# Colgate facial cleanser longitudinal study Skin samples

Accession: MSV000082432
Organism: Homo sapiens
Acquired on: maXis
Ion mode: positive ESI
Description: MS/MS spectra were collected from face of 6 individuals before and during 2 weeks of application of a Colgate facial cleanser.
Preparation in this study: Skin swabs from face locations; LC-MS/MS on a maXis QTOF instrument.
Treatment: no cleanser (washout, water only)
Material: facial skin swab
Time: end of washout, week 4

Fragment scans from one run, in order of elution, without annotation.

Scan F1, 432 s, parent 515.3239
89.062 5.6%; 97.100 1.1%; 99.043 1.1%; 111.114 1.2%; 133.088 5.9%; 135.099 1.3%; 151.095 1.3%; 152.097 1.1%; 177.114 8.1%; 187.101 1.3%; 221.146 1.1%; 239.150 16.0%; 240.157 4.0%; 241.247 1.5%; 251.126 1.0%; 257.072 1.2%; 264.246 1.0%; 267.152 1.3%; 285.290 1.8%; 286.289 1.4%; 295.225 1.3%; 313.235 1.6%; 353.266 1.0%; 391.210 1.2%; 409.317 1.0%; 435.368 100.0%; 436.374 28.8%; 437.383 3.1%; 513.258 1.3%; 513.353 4.9%

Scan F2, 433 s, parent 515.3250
99.044 2.5%; 107.089 3.4%; 132.101 4.2%; 133.086 11.7%; 137.057 2.6%; 177.114 5.9%; 181.087 2.4%; 195.129 2.4%; 207.123 2.3%; 213.043 2.7%; 216.196 2.6%; 219.105 4.2%; 219.219 2.5%; 239.151 14.3%; 239.237 2.9%; 263.195 2.5%; 285.289 3.1%; 296.221 2.4%; 297.230 2.6%; 305.208 3.2%; 311.258 2.7%; 329.305 3.2%; 348.316 2.1%; 357.232 2.6%; 359.262 2.4%; 361.189 3.0%; 371.254 5.1%; 429.198 2.8%; 435.367 100.0%; 436.371 33.6%; 437.371 12.5%; 483.350 2.6%; 493.860 2.1%; 513.202 2.1%; 513.312 4.7%; 513.359 18.2%

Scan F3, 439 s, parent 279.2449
91.059 19.8%; 93.073 25.5%; 94.075 6.2%; 95.088 19.8%; 97.104 8.3%; 99.050 10.4%; 107.092 19.9%; 109.104 9.9%; 113.100 7.3%; 114.095 6.6%; 123.125 7.2%; 135.087 17.2%; 136.092 6.8%; 136.124 7.1%; 145.106 10.2%; 147.122 6.2%; 149.103 10.6%; 149.144 6.6%; 153.099 24.5%; 167.117 18.1%; 169.137 6.7%; 170.174 7.5%; 179.146 7.6%; 188.164 12.6%; 191.186 7.1%; 195.150 13.4%; 201.184 10.1%; 203.192 6.9%; 205.175 6.3%; 212.210 9.1%; 219.224 26.5%; 223.179 11.9%; 242.213 7.5%; 243.219 9.0%; 261.237 10.1%; 279.242 100.0%

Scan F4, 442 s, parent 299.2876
85.115 18.2%; 97.110 8.0%; 99.092 20.1%; 107.099 21.3%; 120.099 16.4%; 121.114 38.3%; 123.093 21.9%; 127.118 21.0%; 129.102 25.3%; 137.141 17.3%; 149.145 11.1%; 164.167 23.8%; 187.154 15.1%; 219.228 21.6%; 223.099 13.6%; 233.260 22.5%; 235.221 5.9%; 236.226 11.4%; 237.242 64.2%; 239.259 21.6%; 250.249 15.7%; 251.252 13.9%; 251.273 17.3%; 252.263 32.1%; 253.242 43.5%; 255.255 12.0%; 256.243 15.1%; 257.275 13.0%; 263.136 18.8%; 265.279 14.2%; 281.272 79.6%; 283.297 30.9%; 285.269 21.3%; 286.278 15.4%; 297.300 13.0%; 299.285 100.0%

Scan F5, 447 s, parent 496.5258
89.078 8.2%; 97.123 3.5%; 122.131 2.8%; 124.154 4.3%; 133.116 14.4%; 134.118 9.9%; 153.120 3.4%; 163.024 3.4%; 163.140 2.9%; 177.149 10.4%; 178.161 4.2%; 203.223 3.6%; 221.190 5.9%; 221.213 3.1%; 222.182 2.9%; 230.250 2.7%; 239.209 3.6%; 265.232 4.0%; 283.238 42.7%; 284.238 10.0%; 285.235 4.8%; 285.334 5.3%; 305.206 3.7%; 311.326 3.1%; 315.305 4.4%; 329.384 3.2%; 330.368 3.2%; 379.367 2.7%; 435.447 7.0%; 439.296 3.1%; 463.439 3.3%; 479.494 100.0%; 480.499 35.1%; 481.505 7.8%; 493.448 2.9%; 496.526 85.6%

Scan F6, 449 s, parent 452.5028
97.123 8.9%; 99.112 8.1%; 107.097 7.1%; 134.120 3.9%; 151.133 4.5%; 166.104 5.0%; 177.157 12.4%; 178.161 2.9%; 185.187 7.4%; 193.242 4.1%; 195.165 3.0%; 214.227 3.6%; 221.152 3.9%; 239.206 65.3%; 251.781 1.8%; 271.160 1.8%; 285.249 5.8%; 285.348 4.5%; 299.319 2.9%; 308.340 5.0%; 323.335 4.1%; 325.344 5.3%; 377.328 5.3%; 379.332 3.2%; 391.425 4.1%; 392.445 5.8%; 393.422 4.5%; 397.685 1.8%; 404.422 4.2%; 434.389 3.4%; 435.405 2.7%; 435.473 100.0%; 436.140 2.5%; 436.471 16.9%; 437.490 6.9%; 452.503 41.3%

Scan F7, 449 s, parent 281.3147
95.109 23.0%; 97.125 60.4%; 99.107 13.6%; 109.132 18.1%; 111.145 43.7%; 112.143 11.0%; 121.131 23.9%; 123.149 19.9%; 133.136 35.4%; 137.167 14.6%; 139.182 24.2%; 141.123 14.6%; 150.173 21.9%; 151.151 12.6%; 153.170 14.9%; 161.170 16.3%; 163.184 17.9%; 165.166 15.6%; 177.205 11.5%; 179.188 22.2%; 181.207 27.8%; 183.180 21.0%; 193.200 24.4%; 194.207 11.4%; 197.195 11.5%; 197.235 11.4%; 205.245 11.4%; 219.270 22.4%; 221.272 14.4%; 225.234 13.8%; 245.284 96.5%; 246.285 19.3%; 247.302 12.0%; 263.300 100.0%; 264.304 27.5%; 281.313 50.3%

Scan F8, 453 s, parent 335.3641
121.140 1.6%; 125.061 1.8%; 134.147 1.9%; 151.145 1.4%; 177.186 1.3%; 181.180 1.3%; 185.199 3.5%; 195.187 1.2%; 221.260 1.4%; 223.204 0.8%; 257.299 1.7%; 271.278 1.3%; 275.216 1.3%; 277.176 1.4%; 287.330 1.2%; 288.331 1.8%; 305.340 1.4%; 331.851 0.6%; 333.346 1.6%; 333.391 4.0%; 333.673 0.5%; 333.803 1.2%; 335.363 100.0%

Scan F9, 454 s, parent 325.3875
91.092 2.6%; 93.102 2.7%; 95.119 5.9%; 99.117 4.6%; 109.108 2.7%; 113.136 11.4%; 123.124 2.0%; 133.148 10.8%; 135.164 4.3%; 137.182 2.9%; 141.184 2.2%; 147.169 4.3%; 149.150 7.0%; 149.181 4.6%; 167.168 3.7%; 167.203 3.0%; 170.215 2.3%; 177.228 2.4%; 213.241 2.3%; 217.222 2.5%; 245.307 2.6%; 249.314 2.6%; 261.314 9.0%; 262.309 2.0%; 269.284 1.9%; 275.332 1.9%; 277.321 3.0%; 278.318 4.7%; 279.331 100.0%; 280.337 9.4%; 297.351 2.5%; 305.277 2.4%; 307.371 5.5%; 309.383 3.1%; 323.272 2.2%; 325.389 49.0%

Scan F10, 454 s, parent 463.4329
92.091 1.3%; 100.113 2.4%; 118.133 2.1%; 133.130 1.4%; 135.146 2.0%; 150.187 1.7%; 150.815 1.7%; 151.147 1.4%; 164.140 2.3%; 171.193 2.1%; 180.124 1.3%; 189.194 1.4%; 195.166 1.5%; 233.200 1.6%; 244.288 1.1%; 249.221 1.1%; 255.198 2.6%; 315.376 2.0%; 343.338 1.8%; 347.424 1.4%; 361.285 1.7%; 365.434 1.9%; 377.352 1.2%; 383.446 100.0%; 384.451 21.4%; 385.455 5.6%; 427.511 2.4%; 428.519 1.6%; 443.500 2.1%; 444.511 1.1%; 446.524 1.6%; 447.536 1.4%; 453.442 1.1%; 461.479 1.9%; 461.514 1.1%; 463.431 16.2%

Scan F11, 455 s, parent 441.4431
89.092 36.0%; 93.105 26.4%; 101.094 13.7%; 107.106 25.9%; 113.134 15.3%; 119.129 8.3%; 123.083 10.7%; 133.137 50.5%; 149.148 12.5%; 151.150 100.0%; 153.144 16.9%; 159.168 17.1%; 177.181 24.9%; 177.222 10.3%; 183.132 11.3%; 188.170 22.9%; 191.242 14.5%; 197.150 17.3%; 233.124 10.5%; 237.198 7.8%; 251.256 16.3%; 261.262 14.3%; 295.293 11.7%; 311.257 7.8%; 315.383 13.1%; 325.388 18.7%; 327.334 9.7%; 349.184 8.1%; 381.443 8.3%; 385.426 8.3%; 422.490 14.9%; 423.503 12.7%; 425.492 11.3%; 438.505 9.1%; 439.365 12.9%; 439.408 16.3%

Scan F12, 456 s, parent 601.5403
117.138 3.7%; 122.158 5.5%; 133.136 5.1%; 169.165 4.6%; 177.176 5.5%; 183.163 3.9%; 213.122 6.9%; 216.122 3.8%; 231.195 4.4%; 265.275 3.7%; 271.178 4.2%; 279.233 4.0%; 295.267 3.9%; 315.218 16.6%; 317.301 11.0%; 325.280 4.2%; 346.402 3.6%; 353.248 4.2%; 379.393 3.9%; 389.392 3.8%; 401.413 3.9%; 445.430 5.2%; 485.429 5.0%; 486.422 3.9%; 499.376 3.9%; 499.429 4.9%; 527.439 8.2%; 545.464 13.1%; 569.369 5.3%; 581.673 7.7%; 581.754 4.0%; 582.682 3.7%; 598.723 18.5%; 599.640 9.1%; 599.720 14.9%; 601.539 100.0%

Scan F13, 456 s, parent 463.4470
80.975 1.8%; 95.087 1.8%; 121.150 2.2%; 140.125 1.2%; 149.118 1.8%; 163.210 1.5%; 167.133 1.8%; 171.194 1.2%; 175.192 1.5%; 215.259 1.3%; 221.199 1.5%; 224.220 1.1%; 235.254 1.2%; 245.180 1.3%; 261.200 2.4%; 265.249 1.2%; 267.237 1.5%; 279.261 1.3%; 287.277 1.1%; 291.324 1.4%; 297.186 1.2%; 301.372 1.3%; 333.344 1.5%; 349.351 1.2%; 349.397 1.2%; 373.287 1.6%; 383.460 100.0%; 384.463 27.0%; 385.470 3.1%; 428.492 1.4%; 428.517 1.6%; 430.361 1.3%; 443.476 1.5%; 461.502 7.9%; 461.550 1.9%; 463.449 23.0%

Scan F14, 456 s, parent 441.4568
89.097 18.0%; 107.052 9.6%; 108.096 14.7%; 113.113 15.7%; 115.117 22.0%; 118.137 15.1%; 133.137 8.6%; 135.173 9.8%; 138.151 13.8%; 139.130 11.9%; 151.155 100.0%; 161.199 13.8%; 175.206 10.1%; 177.157 17.0%; 177.226 9.4%; 190.213 11.7%; 202.211 10.3%; 223.222 9.2%; 242.209 9.6%; 244.268 9.2%; 250.241 12.2%; 251.219 12.2%; 281.240 12.6%; 299.314 8.6%; 308.360 10.9%; 309.235 9.9%; 337.317 11.1%; 353.407 9.0%; 381.441 10.1%; 404.479 10.7%; 422.484 18.2%; 426.491 12.4%; 439.352 13.4%; 439.488 9.0%; 439.520 21.8%; 441.452 21.8%

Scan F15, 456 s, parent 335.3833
95.126 13.8%; 135.168 3.4%; 157.165 5.5%; 159.176 4.1%; 163.209 2.4%; 181.151 1.2%; 185.120 4.4%; 189.234 3.2%; 191.213 3.5%; 193.226 4.6%; 198.193 4.5%; 199.241 4.4%; 227.289 6.0%; 235.246 2.9%; 251.719 0.9%; 257.253 6.0%; 271.339 2.8%; 277.326 2.1%; 290.352 2.4%; 309.001 4.2%; 319.292 1.2%; 333.265 6.1%; 333.368 6.7%; 335.385 100.0%

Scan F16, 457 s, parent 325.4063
93.107 14.1%; 95.127 5.5%; 105.110 5.1%; 119.136 7.5%; 121.154 11.3%; 127.163 12.5%; 133.153 4.6%; 135.174 14.4%; 139.167 23.6%; 156.175 8.6%; 163.210 7.5%; 167.214 6.7%; 169.190 32.8%; 170.193 4.3%; 181.199 7.7%; 183.210 21.2%; 195.214 7.1%; 197.164 4.9%; 209.238 4.2%; 223.182 6.0%; 223.261 10.3%; 231.255 5.4%; 243.309 4.9%; 251.195 5.2%; 261.325 7.3%; 265.243 5.3%; 278.330 7.7%; 279.347 100.0%; 280.345 22.2%; 294.358 6.8%; 297.364 5.5%; 309.021 4.7%; 323.280 22.0%; 325.405 61.5%

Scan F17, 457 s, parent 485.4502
139.130 3.1%; 142.995 3.6%; 144.138 5.1%; 165.159 3.1%; 171.193 2.9%; 179.182 3.5%; 189.227 3.4%; 195.202 16.0%; 219.266 3.2%; 227.286 2.7%; 249.254 3.1%; 251.222 2.6%; 256.304 2.9%; 273.292 3.2%; 275.193 4.4%; 279.193 4.2%; 279.273 2.7%; 330.347 2.7%; 338.336 3.3%; 341.362 3.6%; 347.397 2.7%; 383.460 3.5%; 392.461 2.6%; 427.481 4.9%; 437.494 2.6%; 443.493 3.0%; 466.532 2.9%; 466.571 4.0%; 468.548 2.9%; 469.540 2.4%; 482.433 4.9%; 482.554 4.4%; 483.464 6.1%; 483.518 7.9%; 483.577 8.5%; 485.449 100.0%

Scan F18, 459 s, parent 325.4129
93.116 7.4%; 95.127 3.6%; 107.135 11.7%; 109.149 5.2%; 113.107 5.4%; 121.157 10.9%; 133.157 8.0%; 139.171 6.1%; 147.177 6.4%; 153.202 10.9%; 161.198 5.7%; 163.179 7.6%; 175.229 5.3%; 183.218 30.1%; 184.218 8.3%; 189.242 10.3%; 203.193 5.1%; 219.269 4.5%; 223.199 4.8%; 267.233 4.9%; 279.350 100.0%; 280.351 21.8%; 289.291 5.6%; 293.366 13.9%; 323.293 14.1%; 323.392 4.5%

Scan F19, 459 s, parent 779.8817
111.128 2.5%; 165.161 2.8%; 175.193 2.0%; 183.176 3.1%; 184.151 2.2%; 197.196 2.0%; 209.173 2.6%; 233.211 2.0%; 249.255 2.5%; 254.288 2.1%; 299.245 2.1%; 335.406 2.6%; 337.249 4.0%; 343.364 3.0%; 359.372 2.0%; 391.453 2.3%; 392.358 2.5%; 401.406 2.0%; 403.809 2.0%; 409.474 2.9%; 421.509 2.0%; 425.483 2.1%; 467.478 2.1%; 529.513 2.1%; 623.681 2.4%; 703.800 2.1%; 723.693 2.6%; 742.862 1.9%; 759.855 2.0%; 763.852 2.0%; 764.865 2.9%; 775.868 5.2%; 775.933 3.4%; 776.861 2.8%; 777.787 2.0%; 779.883 100.0%

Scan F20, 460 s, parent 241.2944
125.869 14.1%; 168.041 25.0%; 191.246 54.7%; 209.256 100.0%; 210.049 14.1%; 223.274 38.3%

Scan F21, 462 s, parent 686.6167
108.101 7.4%; 117.104 8.6%; 133.102 20.1%; 143.126 6.4%; 155.158 6.4%; 177.127 19.9%; 183.124 13.4%; 190.135 6.4%; 195.156 6.8%; 209.185 6.6%; 211.264 6.3%; 216.196 7.1%; 221.161 8.9%; 222.132 7.0%; 230.191 6.3%; 285.291 6.8%; 306.270 6.9%; 333.218 6.3%; 347.294 11.5%; 348.291 12.0%; 349.303 6.5%; 359.304 6.5%; 420.372 9.3%; 432.427 7.6%; 453.381 10.2%; 625.545 21.9%; 626.565 12.7%; 637.512 9.9%; 669.534 16.4%; 669.594 16.0%; 670.594 14.4%; 683.536 11.3%; 683.579 14.7%; 684.513 6.6%; 684.598 10.6%; 686.617 100.0%

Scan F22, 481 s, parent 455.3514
95.085 11.0%; 109.101 13.5%; 115.074 8.6%; 115.113 9.8%; 117.089 15.3%; 133.103 9.6%; 137.104 8.5%; 137.130 10.1%; 138.135 7.2%; 149.134 15.1%; 163.148 8.7%; 173.150 20.8%; 175.132 13.9%; 175.169 8.3%; 179.181 13.8%; 183.096 7.8%; 185.126 11.4%; 189.166 13.7%; 191.180 12.6%; 205.194 13.2%; 214.159 7.3%; 217.162 7.3%; 233.154 8.6%; 257.233 8.7%; 258.197 7.9%; 272.208 8.8%; 275.164 25.0%; 277.178 9.5%; 285.189 7.3%; 292.217 7.8%; 305.210 8.5%; 381.295 7.4%; 395.336 11.3%; 437.341 8.7%; 453.281 10.5%; 455.356 100.0%

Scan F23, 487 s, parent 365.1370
90.975 17.5%; 110.104 30.4%; 149.028 12.6%; 158.105 25.2%; 165.093 23.8%; 199.153 12.2%; 213.171 12.9%; 213.252 4.2%; 227.113 17.5%; 249.105 12.2%; 251.123 12.2%; 257.228 11.2%; 275.042 6.3%; 296.150 20.3%; 307.192 19.9%; 326.340 12.2%; 334.316 13.3%; 362.157 10.5%; 363.173 23.8%; 363.283 100.0%

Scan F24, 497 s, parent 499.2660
95.048 1.4%; 96.047 1.3%; 97.102 1.6%; 105.073 1.5%; 118.084 1.5%; 121.110 1.9%; 122.100 1.1%; 175.107 1.0%; 183.100 1.1%; 197.081 2.5%; 203.127 1.4%; 209.113 3.2%; 241.177 1.0%; 247.241 0.9%; 253.136 1.5%; 255.946 0.9%; 257.100 1.1%; 271.224 1.1%; 275.276 1.1%; 311.230 1.0%; 337.307 1.5%; 339.210 1.3%; 367.193 1.2%; 371.126 1.4%; 379.321 1.9%; 391.359 1.0%; 397.322 1.0%; 419.314 1.1%; 424.185 0.9%; 439.253 0.9%; 453.214 1.1%; 493.264 1.1%; 496.397 1.1%; 497.273 2.7%; 497.359 3.2%; 499.269 100.0%

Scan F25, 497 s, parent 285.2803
105.031 13.5%; 113.105 12.4%; 121.093 8.9%; 125.094 13.9%; 131.106 9.1%; 199.077 8.2%; 199.129 14.8%; 209.110 14.4%; 210.081 11.7%; 210.197 6.2%; 242.278 9.3%; 252.919 8.0%; 268.233 11.7%; 269.256 14.4%; 285.282 100.0%

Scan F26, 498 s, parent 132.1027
86.096 40.0%; 132.102 100.0%

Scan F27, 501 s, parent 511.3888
81.032 8.2%; 97.106 3.9%; 98.107 3.8%; 101.099 7.3%; 115.075 4.5%; 115.113 74.0%; 117.093 95.8%; 118.097 8.4%; 159.139 4.4%; 173.154 100.0%; 174.160 8.4%; 175.135 50.0%; 176.142 6.4%; 185.135 4.0%; 191.165 6.1%; 229.216 9.2%; 231.197 28.7%; 233.178 41.6%; 247.228 4.3%; 249.208 11.7%; 257.249 23.7%; 291.218 20.3%; 307.252 6.5%; 308.257 4.3%; 309.231 4.3%; 311.225 7.3%; 349.265 7.9%; 350.268 4.5%; 371.241 8.4%; 387.267 5.0%; 389.292 3.9%; 405.323 4.6%; 429.283 6.4%; 465.351 4.6%; 508.408 4.7%; 509.387 9.7%

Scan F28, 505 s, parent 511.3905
81.032 7.1%; 99.042 3.1%; 99.080 4.0%; 101.097 4.2%; 115.075 7.2%; 115.112 56.9%; 116.114 3.7%; 117.091 43.3%; 173.119 4.0%; 173.154 100.0%; 174.160 9.4%; 175.135 36.9%; 176.136 5.2%; 189.147 3.8%; 193.142 4.4%; 214.154 5.5%; 231.197 21.9%; 233.176 30.3%; 249.206 8.4%; 250.209 5.5%; 289.245 3.3%; 291.221 5.9%; 307.250 7.3%; 312.222 4.8%; 349.259 6.8%; 367.263 4.2%; 369.264 5.1%; 371.246 5.2%; 423.331 3.3%; 425.317 3.1%; 430.286 3.0%; 485.351 5.1%; 487.322 6.5%; 493.409 3.6%; 509.385 9.7%

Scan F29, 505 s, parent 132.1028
86.098 14.1%; 87.097 6.0%; 132.104 100.0%

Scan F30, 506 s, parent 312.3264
95.087 5.6%; 113.129 7.8%; 135.123 12.0%; 149.126 2.4%; 164.153 7.3%; 181.090 7.1%; 181.163 7.2%; 193.083 5.1%; 225.038 5.3%; 228.203 5.2%; 237.109 6.3%; 255.234 4.6%; 265.254 7.9%; 277.858 3.8%; 293.282 3.9%; 312.329 100.0%

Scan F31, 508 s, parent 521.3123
107.086 4.2%; 111.079 3.5%; 112.083 2.9%; 114.065 3.6%; 133.101 3.2%; 135.116 2.9%; 173.155 4.8%; 175.134 3.8%; 177.126 3.6%; 191.105 4.2%; 193.158 3.6%; 213.169 3.5%; 221.190 3.2%; 233.176 5.2%; 235.124 4.7%; 237.234 3.6%; 251.174 4.3%; 254.250 3.2%; 261.196 4.7%; 283.251 3.1%; 284.260 3.2%; 296.260 6.1%; 322.232 3.2%; 323.248 2.9%; 364.145 3.3%; 370.285 2.9%; 441.355 100.0%; 442.360 32.4%; 443.361 8.8%; 483.474 3.0%; 502.470 2.8%; 503.459 4.1%; 519.294 3.8%; 519.366 32.3%; 519.420 2.8%; 521.313 18.3%

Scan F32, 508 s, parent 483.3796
93.074 5.0%; 95.084 7.9%; 100.048 4.6%; 123.083 3.9%; 127.111 4.6%; 129.058 6.3%; 130.059 7.5%; 141.096 4.6%; 149.026 3.9%; 153.123 7.4%; 175.118 5.8%; 179.109 7.0%; 181.125 6.9%; 193.123 19.8%; 211.134 100.0%; 212.140 4.3%; 218.018 4.6%; 229.175 5.4%; 235.164 3.5%; 237.110 7.2%; 238.162 3.6%; 249.222 4.4%; 251.162 4.3%; 261.178 3.7%; 291.152 3.9%; 329.267 3.8%; 366.277 4.1%; 425.130 4.2%; 429.095 3.5%; 449.342 3.5%; 463.403 3.7%; 465.252 4.3%; 481.233 4.3%; 481.271 8.1%; 481.332 4.6%; 481.362 14.0%

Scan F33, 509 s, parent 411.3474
87.045 7.3%; 95.087 9.2%; 109.094 6.1%; 123.075 8.6%; 127.111 7.3%; 159.116 6.1%; 161.129 6.8%; 171.114 5.4%; 173.130 10.9%; 175.109 6.6%; 177.162 4.3%; 189.012 5.7%; 190.022 6.8%; 207.112 6.4%; 227.204 5.0%; 233.160 4.5%; 254.099 10.0%; 257.047 12.2%; 266.105 3.9%; 267.214 5.6%; 282.224 5.4%; 301.142 25.8%; 303.287 2.9%; 321.193 6.3%; 330.239 4.1%; 343.321 5.6%; 349.215 6.2%; 359.327 4.1%; 368.419 3.6%; 389.753 7.3%; 391.209 6.9%; 394.351 6.1%; 395.371 22.3%; 409.230 4.1%; 409.270 9.5%; 411.347 100.0%

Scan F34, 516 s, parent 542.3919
81.032 10.2%; 101.095 7.9%; 115.076 8.5%; 115.111 65.6%; 116.113 5.6%; 117.091 51.3%; 135.104 3.4%; 157.125 3.6%; 159.139 5.1%; 173.153 100.0%; 174.157 10.2%; 175.132 32.5%; 176.137 6.3%; 185.135 7.7%; 191.164 4.2%; 214.154 11.4%; 231.196 27.1%; 233.173 35.1%; 234.180 6.0%; 243.181 4.8%; 249.205 5.9%; 251.188 3.9%; 272.198 3.3%; 289.234 7.4%; 291.217 13.2%; 307.247 8.8%; 347.276 3.2%; 349.263 7.8%; 365.289 3.8%; 369.266 4.1%; 371.240 6.3%; 407.302 4.1%; 425.308 3.9%; 427.303 5.2%; 429.283 6.9%; 487.324 3.6%

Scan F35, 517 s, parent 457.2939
109.102 12.9%; 123.040 14.8%; 154.099 13.4%; 160.079 17.2%; 169.091 14.0%; 183.065 13.2%; 201.220 7.3%; 209.114 13.2%; 231.203 19.1%; 241.062 5.4%; 245.190 17.5%; 271.739 4.8%; 307.239 14.0%; 311.144 10.2%; 323.291 12.9%; 325.297 9.9%; 381.345 19.1%; 383.324 14.5%; 397.378 10.5%; 411.278 14.0%; 421.360 11.3%; 455.192 13.4%; 455.230 15.1%; 455.369 12.4%; 457.287 100.0%

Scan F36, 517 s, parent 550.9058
81.033 12.4%; 101.099 11.8%; 111.013 6.9%; 115.111 68.7%; 173.153 100.0%; 174.148 7.7%; 175.132 12.1%; 175.155 8.9%; 185.129 7.5%; 214.158 21.3%; 215.146 7.3%; 231.190 30.1%; 233.175 9.4%; 243.177 9.6%; 249.208 8.1%; 295.185 9.0%; 298.358 7.6%; 298.724 7.1%; 301.211 10.2%; 307.238 9.8%; 423.335 11.9%; 427.306 7.4%; 429.275 8.9%; 485.337 9.0%; 503.362 10.5%; 505.343 9.6%; 534.489 9.4%; 535.446 16.5%; 536.476 10.9%; 548.398 9.1%

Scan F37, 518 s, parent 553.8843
101.094 23.2%; 106.072 20.7%; 115.115 72.1%; 116.118 22.1%; 117.095 40.1%; 119.088 16.4%; 133.087 34.5%; 143.108 18.0%; 173.155 100.0%; 174.159 31.3%; 179.111 23.9%; 193.124 17.6%; 207.067 24.8%; 263.205 21.9%; 263.254 21.6%; 295.195 19.8%; 301.723 19.4%; 307.115 17.6%; 353.278 16.0%; 371.248 19.4%; 391.145 21.4%; 463.256 19.6%; 499.349 16.4%; 505.326 16.0%; 534.490 42.6%; 535.464 37.6%; 536.467 18.7%; 539.409 19.2%; 542.387 17.6%; 550.641 48.9%; 551.375 30.2%; 551.644 52.3%; 553.882 98.7%

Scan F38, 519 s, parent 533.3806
109.064 9.3%; 111.118 14.3%; 115.114 9.5%; 117.091 18.1%; 133.083 10.2%; 144.116 13.6%; 175.141 9.3%; 205.199 11.2%; 209.149 10.7%; 215.125 10.7%; 220.216 9.8%; 233.168 22.3%; 235.092 8.5%; 236.236 8.5%; 241.166 9.8%; 250.183 9.8%; 252.261 8.6%; 267.123 9.2%; 278.294 10.5%; 279.260 8.8%; 282.284 11.9%; 296.264 15.5%; 309.226 10.4%; 310.270 9.5%; 338.119 9.3%; 415.128 10.9%; 451.298 8.6%; 487.385 12.4%; 515.373 10.7%; 516.470 14.2%; 517.488 9.8%; 530.412 22.4%; 531.366 26.2%; 531.409 11.9%; 531.439 18.7%; 533.383 100.0%

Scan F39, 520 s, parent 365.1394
95.088 16.7%; 131.083 14.9%; 162.125 14.0%; 173.137 13.7%; 212.845 5.3%; 243.097 15.2%; 251.091 7.0%; 255.232 13.7%; 263.161 13.2%; 263.930 5.3%; 267.209 5.3%; 269.316 5.3%; 275.167 15.8%; 277.221 19.0%; 305.174 9.1%; 321.323 14.0%; 328.237 14.3%; 347.199 16.7%; 362.978 12.3%; 363.169 13.2%; 363.219 12.9%; 363.297 14.3%; 363.342 16.4%; 363.358 15.5%; 365.139 100.0%

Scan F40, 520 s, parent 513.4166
84.090 20.7%; 86.100 17.4%; 127.077 24.5%; 149.053 19.5%; 150.099 14.7%; 162.105 28.9%; 169.202 15.3%; 173.154 12.4%; 193.130 24.8%; 194.135 20.7%; 209.107 18.3%; 210.123 12.7%; 229.189 19.2%; 235.146 21.5%; 251.124 15.0%; 259.190 13.9%; 263.195 13.3%; 265.050 7.4%; 283.178 7.4%; 285.172 15.6%; 295.100 17.7%; 299.257 20.7%; 307.187 11.8%; 311.285 9.7%; 312.160 13.9%; 326.203 12.7%; 341.175 22.1%; 359.016 17.7%; 405.158 10.0%; 409.236 13.9%; 435.347 12.7%; 493.384 28.0%; 493.434 12.4%; 499.401 10.9%; 511.399 36.0%; 513.409 100.0%
